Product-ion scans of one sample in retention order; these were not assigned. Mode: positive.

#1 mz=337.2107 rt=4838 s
151.1640 (9), 169.1455 (8), 179.0653 (11), 220.2814 (6), 237.2596 (8), 238.2811 (11), 249.1764 (8), 252.1799 (5), 259.2637 (5), 277.2173 (33), 279.0712 (6), 280.2654 (12), 281.3303 (9), 291.3051 (11), 295.1682 (12), 308.3820 (5), 319.2734 (100), 320.3060 (11)

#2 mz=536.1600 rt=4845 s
149.0443 (50), 167.0549 (21), 221.0835 (10), 223.0626 (10), 239.0941 (6), 281.0501 (48), 299.0607 (100), 302.9080 (6), 320.9183 (12), 322.9135 (7), 341.0160 (5), 344.9754 (27), 358.8425 (11), 359.0271 (16), 415.0350 (31), 417.8556 (39), 451.8591 (5), 476.8683 (22)

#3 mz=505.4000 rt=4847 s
283.1118 (8), 343.1944 (7), 347.1912 (6), 371.0382 (6), 389.3411 (6), 417.1200 (13), 420.2488 (12), 421.0544 (7), 429.3454 (7), 433.5024 (7), 445.4259 (16), 447.1519 (27), 449.3004 (6), 461.4200 (8), 463.4327 (19), 487.4196 (100), 488.4890 (23), 497.1326 (10)

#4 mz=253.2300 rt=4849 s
138.1395 (48), 139.1250 (16), 153.1780 (24), 154.1694 (20), 178.1638 (13), 180.2284 (41), 181.2039 (100), 195.1886 (10), 196.2268 (56), 211.1547 (12), 235.2529 (80), 236.2104 (44)

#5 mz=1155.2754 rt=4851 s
468.4661 (30), 795.8906 (21), 893.7532 (52), 1037.8502 (28), 1039.4622 (25), 1064.2114 (24), 1076.0608 (24), 1081.4663 (21), 1086.3871 (21), 1090.1127 (30), 1095.2493 (43), 1108.2506 (30), 1108.9846 (38), 1112.4597 (33), 1117.5625 (30), 1137.5419 (100), 1138.3022 (76), 1139.1001 (23)

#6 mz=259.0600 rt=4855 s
117.1449 (12), 162.1057 (100), 171.0723 (7), 175.1735 (17), 185.1382 (71), 198.2146 (46), 199.2458 (44), 200.1286 (32), 201.1404 (18), 213.1471 (14), 215.2223 (21), 216.0958 (8), 223.1670 (12), 229.2309 (16), 231.2627 (20), 240.1789 (30), 241.1365 (74), 242.1747 (21)

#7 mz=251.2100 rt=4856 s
98.1132 (4), 117.1515 (3), 123.9612 (13), 133.0897 (4), 139.1679 (10), 153.1744 (7), 154.1394 (100), 155.0397 (6), 179.2215 (16), 194.2463 (20), 209.1528 (3), 233.2493 (26), 234.2682 (15)

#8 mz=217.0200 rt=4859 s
59.0677 (23), 111.1325 (9), 115.1274 (11), 141.1036 (10), 145.1109 (5), 155.0839 (48), 157.0599 (100), 158.0166 (43), 173.0833 (47), 173.9435 (17), 175.1285 (20), 176.0343 (37), 181.1064 (5), 183.2133 (9), 185.2016 (7), 189.1642 (6), 199.1175 (69), 200.2074 (19)

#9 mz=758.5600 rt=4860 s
184.0451 (100), 281.0716 (45), 341.0618 (8), 355.2398 (9), 364.2732 (6), 392.3420 (4), 429.1660 (18), 503.1014 (45), 504.2775 (3), 617.7299 (9), 673.1826 (4), 698.4003 (7), 699.6975 (16), 700.6273 (6), 722.6626 (4), 739.9788 (5), 740.8411 (29), 741.8253 (14)

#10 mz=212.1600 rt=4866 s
100.1237 (22), 112.1296 (4), 135.1439 (5), 136.1715 (4), 139.1347 (49), 141.1129 (7), 151.1475 (4), 152.0959 (42), 153.1242 (60), 154.1534 (96), 155.1910 (100), 156.1659 (6), 167.0801 (3), 170.0999 (22), 178.2138 (6), 180.2190 (20), 194.2010 (50), 195.2271 (24)

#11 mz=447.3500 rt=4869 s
99.0658 (20), 141.0925 (71), 148.9507 (7), 235.1707 (5), 287.9868 (5), 289.1112 (100), 307.1702 (32), 362.9992 (3), 387.3102 (6), 389.0394 (6), 411.4593 (3), 429.3636 (22), 430.2909 (18), 431.0819 (22)

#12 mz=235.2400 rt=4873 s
118.1362 (100), 132.1726 (6), 138.1169 (19), 175.1014 (5), 178.2037 (20), 193.1277 (13), 217.1707 (9), 218.2537 (4)

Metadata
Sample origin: Homo sapiens
MS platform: LTQ Orbitrap Velos
Preparation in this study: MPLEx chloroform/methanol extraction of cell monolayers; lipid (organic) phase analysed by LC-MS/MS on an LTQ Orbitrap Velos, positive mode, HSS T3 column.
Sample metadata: time: 24 h; method: lipidomics LC-MS/MS positive mode, HSS T3 column, LTQ Orbitrap Velos; treatment: icMERS-CoV infection; material: primary human airway epithelial cells
Title: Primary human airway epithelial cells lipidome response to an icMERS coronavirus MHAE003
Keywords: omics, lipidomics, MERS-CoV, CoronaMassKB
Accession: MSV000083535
